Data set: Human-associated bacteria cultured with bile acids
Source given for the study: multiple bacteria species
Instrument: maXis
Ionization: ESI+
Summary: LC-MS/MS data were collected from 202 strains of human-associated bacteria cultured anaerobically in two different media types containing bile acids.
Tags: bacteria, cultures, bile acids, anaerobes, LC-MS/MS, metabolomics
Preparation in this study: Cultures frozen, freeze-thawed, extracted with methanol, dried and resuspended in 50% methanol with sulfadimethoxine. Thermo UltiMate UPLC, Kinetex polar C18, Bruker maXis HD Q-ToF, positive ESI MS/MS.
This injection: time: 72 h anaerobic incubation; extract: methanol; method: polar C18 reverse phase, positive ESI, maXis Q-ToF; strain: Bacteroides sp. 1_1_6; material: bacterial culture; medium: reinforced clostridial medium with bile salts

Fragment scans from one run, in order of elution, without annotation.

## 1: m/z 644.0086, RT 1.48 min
175.1182[99]; 187.1087[85]; 267.1109[67]; 300.1248[70]; 330.1110[42]; 486.2201[100]; 488.1992[73]; 568.2153[46]; 580.3149[93]; 624.2783[45]

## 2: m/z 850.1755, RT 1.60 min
86.0957[7]; 229.1546[100]; 230.1580[14]; 231.1699[23]; 622.0317[7]

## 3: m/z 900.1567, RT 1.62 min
116.0697[38]; 117.0718[3]; 136.0754[29]; 137.0797[3]; 262.1080[5]; 279.1341[100]; 280.1365[22]

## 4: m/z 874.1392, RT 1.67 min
166.0855[57]; 167.0894[5]; 207.1103[7]; 235.1083[9]; 250.1149[9]; 253.1180[81]; 254.1215[9]; 279.1364[4]; 622.0282[100]; 623.0273[13]

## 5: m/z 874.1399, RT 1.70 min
166.0860[45]; 167.0888[6]; 207.1127[13]; 253.1191[100]; 254.1207[26]; 280.1339[5]; 621.9608[5]; 622.0297[86]; 623.0340[15]; 624.0324[5]

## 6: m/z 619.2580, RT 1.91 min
245.0757[18]; 331.9509[14]; 393.9712[29]; 413.9760[15]; 455.9878[22]; 475.9915[24]; 477.9894[40]; 540.0058[100]; 541.0090[10]; 558.0179[35]

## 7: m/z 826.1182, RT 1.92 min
188.0704[29]; 205.0981[14]; 622.0287[100]; 623.0284[16]

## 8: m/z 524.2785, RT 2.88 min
171.1491[56]; 172.1535[9]; 199.1436[19]; 245.1201[9]; 376.6842[30]; 425.2094[100]; 425.7121[38]; 426.2147[12]; 426.7090[8]; 508.2405[11]

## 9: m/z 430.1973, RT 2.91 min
84.0429[12]; 86.0961[19]; 188.0727[10]; 310.1610[29]; 316.1406[21]; 330.1342[11]; 380.6628[100]; 381.1609[33]; 381.6659[17]; 430.2010[58]

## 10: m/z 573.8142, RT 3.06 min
86.0975[12]; 116.0715[12]; 171.1485[42]; 201.1254[14]; 229.1552[20]; 425.2088[12]; 426.2185[39]; 474.7435[100]; 475.2462[52]; 475.7516[24]

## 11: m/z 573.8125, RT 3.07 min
171.1490[40]; 199.1439[18]; 245.1268[6]; 425.2067[6]; 426.2181[36]; 426.7193[13]; 427.2190[9]; 474.7444[100]; 475.2454[51]; 475.7474[20]

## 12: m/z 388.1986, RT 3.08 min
120.0794[100]; 129.0653[42]; 171.1471[90]; 197.1270[62]; 198.1354[47]; 297.1404[52]; 320.1394[62]; 322.1443[48]; 361.6667[42]; 368.6786[42]

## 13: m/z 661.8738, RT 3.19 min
86.0943[13]; 245.1120[100]; 246.1200[12]; 345.7124[13]; 395.2697[13]; 397.2406[21]; 427.2774[15]; 496.3188[14]; 583.3282[34]; 584.3297[17]

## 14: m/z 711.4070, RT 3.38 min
227.1021[38]; 296.1980[14]; 298.1783[19]; 344.1809[100]; 345.1823[15]; 397.2470[21]; 455.2651[12]; 496.3097[25]; 497.3210[13]; 583.3250[45]

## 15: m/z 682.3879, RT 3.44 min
86.0949[56]; 136.0738[31]; 197.1319[21]; 263.1392[47]; 264.1429[23]; 296.2010[23]; 328.1855[20]; 360.1949[100]; 361.1972[40]; 620.3456[23]

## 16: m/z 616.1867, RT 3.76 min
169.0058[39]; 245.9375[33]; 373.9650[41]; 403.0424[31]; 455.9885[46]; 476.0013[84]; 477.9858[62]; 540.0070[100]; 557.1733[49]; 558.1638[50]

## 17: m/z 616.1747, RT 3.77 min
238.1382[15]; 321.1718[21]; 331.9645[15]; 395.8206[16]; 477.9847[36]; 540.0044[32]; 557.1597[58]; 558.0110[18]; 558.1704[27]; 616.1819[100]

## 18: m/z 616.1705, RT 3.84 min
274.9289[28]; 331.9594[36]; 393.9671[37]; 413.9789[36]; 475.9947[30]; 477.9914[38]; 539.9931[48]; 557.1639[46]; 558.1877[28]; 616.1779[100]

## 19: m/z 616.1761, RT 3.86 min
223.0733[11]; 306.8221[12]; 413.9813[18]; 455.9855[18]; 540.0042[62]; 557.1669[39]; 558.0212[13]; 572.1531[12]; 614.1849[14]; 616.1781[100]

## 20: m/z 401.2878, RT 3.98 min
100.0211[9]; 133.9711[10]; 161.0166[9]; 227.9153[9]; 232.1047[11]; 268.9797[11]; 312.9492[10]; 334.9027[9]; 376.1400[9]; 401.2889[100]

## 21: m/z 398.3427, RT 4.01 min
115.9553[9]; 178.8936[8]; 185.0336[14]; 188.9160[7]; 206.9330[8]; 214.9108[7]; 225.9085[7]; 294.1025[11]; 337.0355[7]; 398.3418[100]

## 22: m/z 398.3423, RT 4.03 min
86.0238[8]; 115.9596[12]; 133.9705[12]; 134.0681[8]; 175.1537[8]; 211.1145[8]; 229.0431[10]; 239.0788[8]; 265.0186[8]; 398.3427[100]

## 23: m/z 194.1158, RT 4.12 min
76.9283[5]; 81.9623[6]; 91.0561[5]; 107.0505[47]; 135.0447[100]; 136.0463[5]; 136.0604[6]; 144.9076[6]; 166.0709[5]; 194.1158[14]

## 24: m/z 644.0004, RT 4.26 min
80.9483[23]; 86.0966[13]; 129.1057[18]; 327.0711[15]; 387.1392[14]; 414.8203[15]; 555.7625[12]; 602.0192[17]; 615.1066[16]; 644.0080[100]

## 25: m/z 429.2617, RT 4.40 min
127.1090[5]; 158.9613[6]; 164.1152[4]; 193.0912[6]; 206.1159[4]; 231.1769[5]; 244.9302[5]; 353.2562[6]; 364.1762[5]; 429.2636[100]

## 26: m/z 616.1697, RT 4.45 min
186.9713[13]; 415.9703[19]; 477.9861[14]; 527.1582[19]; 539.9970[20]; 557.0902[16]; 557.1585[100]; 558.1646[38]; 559.1669[24]; 614.1762[16]

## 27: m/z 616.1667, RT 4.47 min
211.1296[13]; 393.9726[43]; 413.9775[15]; 426.7867[15]; 477.9898[27]; 540.0054[47]; 557.1619[100]; 558.0277[14]; 558.1711[15]; 614.1601[17]

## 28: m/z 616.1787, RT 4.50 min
360.8837[8]; 415.9758[8]; 475.9888[10]; 477.9982[15]; 540.0051[22]; 555.1610[9]; 557.1650[41]; 558.1638[32]; 614.1853[11]; 616.1809[100]

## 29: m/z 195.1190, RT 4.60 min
77.0366[7]; 98.0599[10]; 105.0715[10]; 107.0501[55]; 108.9594[7]; 116.9969[6]; 130.8908[12]; 135.0441[100]; 154.0692[7]; 181.0932[7]

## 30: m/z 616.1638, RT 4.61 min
262.9290[8]; 413.9734[9]; 452.8522[7]; 455.9867[9]; 477.9945[22]; 484.9607[7]; 540.0022[24]; 557.1655[100]; 558.1688[33]; 559.1592[7]

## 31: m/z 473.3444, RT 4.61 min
80.9465[15]; 86.0955[12]; 154.1199[11]; 164.9276[12]; 222.8964[14]; 286.8670[12]; 290.0913[12]; 324.9846[11]; 348.8433[11]; 473.3470[100]

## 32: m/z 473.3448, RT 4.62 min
174.0543[11]; 196.9952[15]; 218.9448[11]; 220.9341[12]; 259.1368[11]; 300.9041[11]; 312.9696[16]; 344.8454[11]; 363.8768[11]; 473.3402[100]

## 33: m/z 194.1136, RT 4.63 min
95.0487[16]; 98.0586[17]; 105.0699[10]; 107.0470[45]; 108.0526[13]; 135.0449[100]; 135.0923[10]; 135.8337[10]; 136.0469[27]; 149.0453[10]

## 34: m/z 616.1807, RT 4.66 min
80.9483[7]; 180.1054[4]; 411.9729[4]; 455.9906[4]; 476.9146[4]; 477.9818[5]; 557.1666[28]; 558.1706[16]; 614.1712[10]; 616.1766[100]

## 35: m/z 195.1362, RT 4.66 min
77.0364[7]; 84.9592[10]; 91.0585[9]; 107.0482[58]; 108.0492[12]; 113.9391[8]; 135.0441[100]; 135.0853[7]; 136.0928[12]; 174.9700[8]

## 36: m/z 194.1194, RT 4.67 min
77.0372[9]; 81.0428[6]; 103.0545[6]; 107.0488[36]; 109.0576[8]; 123.0835[7]; 135.0439[100]; 147.0536[7]; 150.0670[6]; 150.9638[7]

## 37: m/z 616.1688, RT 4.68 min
393.9697[8]; 455.9854[9]; 475.9923[18]; 539.9954[15]; 557.1611[32]; 558.1721[9]; 559.1738[13]; 572.1472[14]; 614.1785[11]; 616.1768[100]

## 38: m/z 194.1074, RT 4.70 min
80.9462[9]; 84.9390[8]; 84.9581[11]; 107.0493[100]; 134.0550[11]; 135.0409[61]; 137.0588[11]; 157.9826[11]; 171.0349[15]; 176.1017[10]

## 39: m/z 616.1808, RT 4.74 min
413.9733[9]; 415.9786[8]; 455.9865[8]; 477.9879[12]; 498.1534[8]; 540.0089[9]; 557.1692[68]; 558.1691[19]; 572.1509[10]; 616.1763[100]

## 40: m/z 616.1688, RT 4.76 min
269.9478[4]; 329.9523[4]; 457.9825[4]; 478.0000[4]; 539.9985[5]; 555.1638[5]; 557.1664[38]; 558.0236[5]; 558.1663[22]; 616.1752[100]

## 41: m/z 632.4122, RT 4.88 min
355.2634[100]; 356.2687[26]; 373.2715[17]; 374.2775[8]; 431.2791[21]; 432.2806[4]; 447.2419[16]; 465.2518[29]; 466.2591[8]; 483.2616[4]

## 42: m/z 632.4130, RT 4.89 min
355.2635[100]; 356.2679[26]; 373.2732[13]; 374.2753[7]; 431.2772[23]; 447.2429[18]; 448.2445[5]; 465.2534[22]; 466.2556[7]; 483.2609[7]

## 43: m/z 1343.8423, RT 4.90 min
431.2775[40]; 432.2812[10]; 839.5642[100]; 840.5676[51]; 841.5728[16]; 842.5723[4]

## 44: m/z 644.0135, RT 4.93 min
259.1758[13]; 355.2652[38]; 431.2800[100]; 432.2748[21]; 447.2510[32]; 454.2654[25]; 460.9621[13]; 465.2618[37]; 471.8824[15]; 512.2219[20]

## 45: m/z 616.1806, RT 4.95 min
211.1486[8]; 331.9494[7]; 431.2786[14]; 498.1415[8]; 540.0126[14]; 556.1754[11]; 557.1667[70]; 558.1761[25]; 573.1765[7]; 616.1756[100]

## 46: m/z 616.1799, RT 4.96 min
453.2591[7]; 492.2246[7]; 540.0151[21]; 557.1634[53]; 558.1626[30]; 559.1705[8]; 572.1484[10]; 573.2017[7]; 614.1673[14]; 616.1814[100]

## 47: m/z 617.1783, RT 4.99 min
331.9536[19]; 351.9583[13]; 393.9705[21]; 415.9736[17]; 455.9851[24]; 477.9887[28]; 540.0057[100]; 557.1700[27]; 558.0187[23]; 617.1774[41]

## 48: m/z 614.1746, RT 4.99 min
447.2459[13]; 497.3456[14]; 509.3806[12]; 544.3377[12]; 555.1742[22]; 557.1652[100]; 558.1667[73]; 559.1898[11]; 572.1469[12]; 577.1777[12]

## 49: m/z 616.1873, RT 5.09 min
331.9534[12]; 455.9959[15]; 477.9886[16]; 540.0026[20]; 556.1703[17]; 557.1657[100]; 558.0159[37]; 558.1681[50]; 572.1467[20]; 614.1801[25]

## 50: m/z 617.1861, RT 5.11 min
331.9557[16]; 393.9707[16]; 455.9872[33]; 475.9968[18]; 477.9882[49]; 540.0059[100]; 557.1608[47]; 558.0262[20]; 558.1725[17]; 617.1811[30]

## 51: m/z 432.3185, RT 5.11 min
127.1128[62]; 158.9603[62]; 162.9169[62]; 195.0803[62]; 229.0132[69]; 248.8776[66]; 300.8773[62]; 303.9371[65]; 414.3004[97]; 429.2540[100]

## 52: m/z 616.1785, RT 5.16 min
269.9353[3]; 455.9966[3]; 540.0081[5]; 557.1643[81]; 558.1634[18]; 559.1689[6]; 560.1757[3]; 572.1404[4]; 614.1760[6]; 616.1763[100]

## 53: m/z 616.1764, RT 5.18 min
290.0079[3]; 413.9741[5]; 415.9684[4]; 540.0063[9]; 555.1719[6]; 557.1631[64]; 558.1647[23]; 559.1698[3]; 614.1746[7]; 616.1765[100]

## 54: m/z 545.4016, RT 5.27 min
186.9080[4]; 190.9239[6]; 248.8803[5]; 292.9020[4]; 301.0438[4]; 331.2147[4]; 466.2653[6]; 483.0071[4]; 506.3287[5]; 545.4057[100]

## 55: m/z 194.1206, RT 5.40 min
107.0493[41]; 108.0532[7]; 114.9252[6]; 120.9817[7]; 135.0431[100]; 136.0310[5]; 170.9118[9]; 186.8973[6]; 186.9283[9]; 188.9212[5]

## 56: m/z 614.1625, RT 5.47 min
435.2482[4]; 492.2214[5]; 498.1528[6]; 555.1740[21]; 557.1653[100]; 558.1647[44]; 559.1683[9]; 572.1440[5]; 598.1693[6]; 601.1633[7]

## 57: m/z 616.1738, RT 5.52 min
498.1461[3]; 539.9987[2]; 543.1512[2]; 555.1690[5]; 557.1631[43]; 558.1686[11]; 559.1665[3]; 572.1530[7]; 614.1750[8]; 616.1785[100]

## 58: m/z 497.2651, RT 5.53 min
83.0594[52]; 124.9946[9]; 161.0145[11]; 221.0397[11]; 359.8323[11]; 370.9837[11]; 437.1917[100]; 438.1846[22]; 439.2038[29]; 453.1552[13]

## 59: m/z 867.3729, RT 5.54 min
143.1222[3]; 173.0907[3]; 437.2327[3]; 453.1668[100]; 454.1734[37]; 455.1771[11]; 690.8296[3]; 729.9573[3]

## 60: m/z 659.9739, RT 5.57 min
126.9481[8]; 259.1285[5]; 279.0321[5]; 324.8912[4]; 398.8005[5]; 557.1588[12]; 559.1703[7]; 616.1732[100]; 617.1774[41]; 618.1809[18]

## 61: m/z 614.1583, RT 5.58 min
485.1407[4]; 498.1480[6]; 555.1738[5]; 556.1642[4]; 557.1647[100]; 558.1647[38]; 559.1752[8]; 572.1534[16]; 573.1626[6]; 586.1721[7]

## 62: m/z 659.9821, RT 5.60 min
150.1293[8]; 437.1878[19]; 501.5727[8]; 557.1633[35]; 573.1615[9]; 615.1688[10]; 616.1747[100]; 617.1800[69]; 618.1808[27]; 634.1891[11]

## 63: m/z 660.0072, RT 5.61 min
132.9909[6]; 216.9302[6]; 234.9266[5]; 487.1862[7]; 489.7802[7]; 557.1664[37]; 558.1596[11]; 616.1765[100]; 617.1807[50]; 618.1730[9]

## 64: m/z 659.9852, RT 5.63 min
498.1446[6]; 557.1046[7]; 557.1682[21]; 558.1619[7]; 615.1658[6]; 616.1769[100]; 617.1803[51]; 618.1831[10]; 632.1753[6]; 635.1840[7]

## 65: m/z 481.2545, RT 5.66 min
99.9842[11]; 128.9558[10]; 133.1047[9]; 239.1069[8]; 248.8808[8]; 260.8872[9]; 370.9345[9]; 434.2394[15]; 435.2513[100]; 453.2541[9]

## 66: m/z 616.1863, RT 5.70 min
477.9910[6]; 498.1476[11]; 540.0032[12]; 555.1617[7]; 557.1633[100]; 558.0103[6]; 558.1707[36]; 559.1745[11]; 572.1508[7]; 614.1829[14]

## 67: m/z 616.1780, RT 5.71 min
498.1490[4]; 499.1621[2]; 554.1426[2]; 555.1631[6]; 557.1625[58]; 558.1666[25]; 559.1803[2]; 572.1479[4]; 614.1808[7]; 616.1779[100]

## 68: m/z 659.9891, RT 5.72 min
211.0446[7]; 222.9005[7]; 555.3234[6]; 557.1702[43]; 558.1638[7]; 559.1753[6]; 616.1758[100]; 617.1803[60]; 618.1960[16]; 632.1660[6]

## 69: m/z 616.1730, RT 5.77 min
498.1469[3]; 540.0096[3]; 543.1415[2]; 555.1697[3]; 557.1636[38]; 558.1664[14]; 559.1727[3]; 572.1508[4]; 614.1757[7]; 616.1765[100]

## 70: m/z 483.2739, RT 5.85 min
90.9807[12]; 128.9499[11]; 200.9154[7]; 265.0341[8]; 332.8247[7]; 356.7517[7]; 368.9628[8]; 419.2508[7]; 437.2617[100]; 438.2700[44]

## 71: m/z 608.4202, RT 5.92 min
339.2658[4]; 357.2791[100]; 358.2833[31]; 412.2771[4]; 421.2789[5]; 431.2467[16]; 449.2578[25]; 450.2603[14]; 467.2657[12]; 468.2732[7]

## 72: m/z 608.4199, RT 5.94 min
357.2796[100]; 358.2838[25]; 359.2863[5]; 403.2708[8]; 431.2476[13]; 432.2488[5]; 449.2600[28]; 450.2557[5]; 467.2682[14]; 468.2675[6]

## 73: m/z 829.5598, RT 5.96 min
357.2788[4]; 415.2831[7]; 416.2870[6]; 435.2409[3]; 437.1914[32]; 437.2626[100]; 438.1964[11]; 438.2669[31]; 439.2657[4]

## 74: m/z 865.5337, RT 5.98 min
80.9469[7]; 82.9429[5]; 358.2124[3]; 437.2642[14]; 438.2763[7]; 473.2429[100]; 474.2409[25]; 475.2368[33]; 476.2555[5]; 515.8608[3]

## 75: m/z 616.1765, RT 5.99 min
498.1469[4]; 540.0036[3]; 544.1439[2]; 555.1672[4]; 556.1734[2]; 557.1632[50]; 558.1658[18]; 559.1662[6]; 614.1764[5]; 616.1766[100]

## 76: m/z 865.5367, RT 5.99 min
80.9485[14]; 437.2650[48]; 438.2776[7]; 468.2740[6]; 473.2399[100]; 474.2426[32]; 475.2385[33]; 476.2383[9]; 477.2007[8]; 617.1886[6]

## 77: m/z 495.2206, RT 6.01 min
125.0210[11]; 155.0864[9]; 220.9318[6]; 225.0984[6]; 234.1704[6]; 340.2701[5]; 419.2624[6]; 435.2355[7]; 437.2648[100]; 438.2693[20]

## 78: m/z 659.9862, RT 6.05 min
200.9564[5]; 544.1475[4]; 557.1609[24]; 558.1689[19]; 559.1292[3]; 571.9074[4]; 616.1758[100]; 617.1805[38]; 618.1836[11]; 635.1873[5]

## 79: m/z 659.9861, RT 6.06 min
516.3257[5]; 557.1691[25]; 558.1721[10]; 559.1791[6]; 616.0366[5]; 616.0742[6]; 616.1788[100]; 617.1772[43]; 618.1768[7]; 619.1851[6]

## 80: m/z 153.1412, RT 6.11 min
97.0764[12]; 106.0684[8]; 111.0900[9]; 114.0921[10]; 125.1091[11]; 132.0356[7]; 137.0857[7]; 153.1386[100]

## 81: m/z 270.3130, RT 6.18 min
102.1285[58]; 107.0864[46]; 132.9843[49]; 149.0823[45]; 177.0339[42]; 186.2220[100]; 229.1553[47]; 254.0477[54]

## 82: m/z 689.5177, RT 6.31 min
163.0351[7]; 164.9228[7]; 226.9493[10]; 336.1208[8]; 383.0321[7]; 383.1431[7]; 422.2105[9]; 596.1730[7]; 618.2100[8]; 689.5209[100]

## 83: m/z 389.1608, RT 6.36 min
91.0509[23]; 229.0332[39]; 230.0413[9]; 241.1256[8]; 247.0463[100]; 287.0493[21]; 288.0552[18]; 305.0526[12]; 323.0769[13]; 324.0714[7]

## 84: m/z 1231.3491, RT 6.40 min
226.9480[34]; 362.9281[20]; 404.9092[16]; 415.0752[12]; 581.0107[11]; 615.1766[100]; 616.1708[35]; 617.1798[13]; 686.8130[11]; 1231.3348[39]

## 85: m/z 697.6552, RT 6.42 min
226.9578[16]; 248.8995[12]; 360.3221[100]; 361.3215[16]; 379.1015[13]; 477.1023[16]; 515.1133[12]; 521.1442[29]; 555.1337[14]; 680.1625[12]

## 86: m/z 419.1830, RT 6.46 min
92.0567[8]; 125.0188[10]; 164.9267[8]; 216.9209[16]; 221.0519[14]; 285.1063[10]; 321.1376[21]; 346.1893[9]; 416.3142[9]; 419.1851[100]

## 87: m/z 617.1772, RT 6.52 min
393.9688[5]; 498.1447[5]; 540.0074[14]; 555.1680[5]; 557.1638[100]; 558.1651[36]; 559.1649[6]; 614.1811[11]; 615.1876[4]; 617.1790[89]

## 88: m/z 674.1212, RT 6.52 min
140.9592[14]; 158.9644[15]; 200.9533[100]; 340.2739[16]; 521.1415[15]; 594.1641[15]; 614.1981[21]; 616.1822[46]; 617.1772[58]; 618.1876[22]

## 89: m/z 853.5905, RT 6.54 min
147.0805[12]; 184.0689[22]; 226.9486[31]; 310.9299[25]; 337.8072[14]; 362.9230[16]; 490.8784[13]; 519.2700[14]; 618.1704[15]; 853.5864[100]

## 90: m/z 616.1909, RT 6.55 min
498.1511[6]; 555.1676[5]; 557.1631[100]; 558.1658[37]; 559.1683[9]; 614.1767[15]

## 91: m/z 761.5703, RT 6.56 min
158.9655[8]; 200.9515[9]; 216.9274[7]; 226.9546[15]; 226.9910[7]; 339.3014[7]; 576.0919[7]; 678.1431[8]; 740.1122[7]; 761.5732[100]

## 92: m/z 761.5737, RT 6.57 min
140.0676[5]; 158.9593[8]; 184.0752[5]; 216.9190[9]; 226.9641[5]; 398.9441[4]; 521.1250[4]; 757.4026[5]; 759.1989[4]; 761.5705[100]

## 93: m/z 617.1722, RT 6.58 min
455.9849[4]; 498.1473[3]; 540.0053[9]; 555.1694[7]; 557.1653[100]; 558.1673[43]; 559.1703[6]; 614.1772[12]; 615.1856[7]; 617.1791[76]

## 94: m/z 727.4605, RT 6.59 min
90.9773[8]; 226.9504[11]; 320.8638[22]; 384.7779[7]; 474.8609[8]; 588.0698[8]; 612.1909[9]; 678.1450[9]; 679.1721[11]; 727.4623[100]

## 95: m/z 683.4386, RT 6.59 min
521.1336[30]; 522.1378[9]; 577.1434[8]; 582.1658[11]; 594.1688[12]; 638.1597[19]; 639.1623[11]; 656.1650[40]; 657.1693[9]; 683.4315[100]

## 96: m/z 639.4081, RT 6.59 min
158.9650[8]; 200.9470[16]; 226.9458[12]; 289.9958[8]; 294.0975[9]; 317.0873[8]; 376.2049[9]; 507.0262[8]; 553.2806[8]; 639.4072[100]

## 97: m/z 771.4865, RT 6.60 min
90.9744[14]; 158.9688[16]; 184.0708[15]; 226.9525[20]; 286.9853[10]; 357.2794[20]; 438.2920[10]; 556.8712[16]; 611.1807[10]; 771.4882[100]

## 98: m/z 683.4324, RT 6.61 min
158.9637[12]; 345.2348[11]; 521.1394[41]; 537.1516[14]; 594.1711[31]; 595.1687[16]; 612.1765[14]; 656.1636[28]; 657.1730[23]; 683.4361[100]

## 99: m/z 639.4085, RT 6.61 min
90.9744[10]; 158.9653[10]; 200.9529[23]; 226.9630[8]; 230.9678[8]; 368.8036[7]; 382.2445[7]; 526.8753[7]; 632.1785[8]; 639.4039[100]

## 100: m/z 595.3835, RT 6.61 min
190.9237[13]; 200.9493[10]; 205.0906[6]; 253.8720[5]; 303.2397[6]; 315.1898[5]; 322.2047[5]; 400.3296[7]; 409.1122[10]; 595.3818[100]
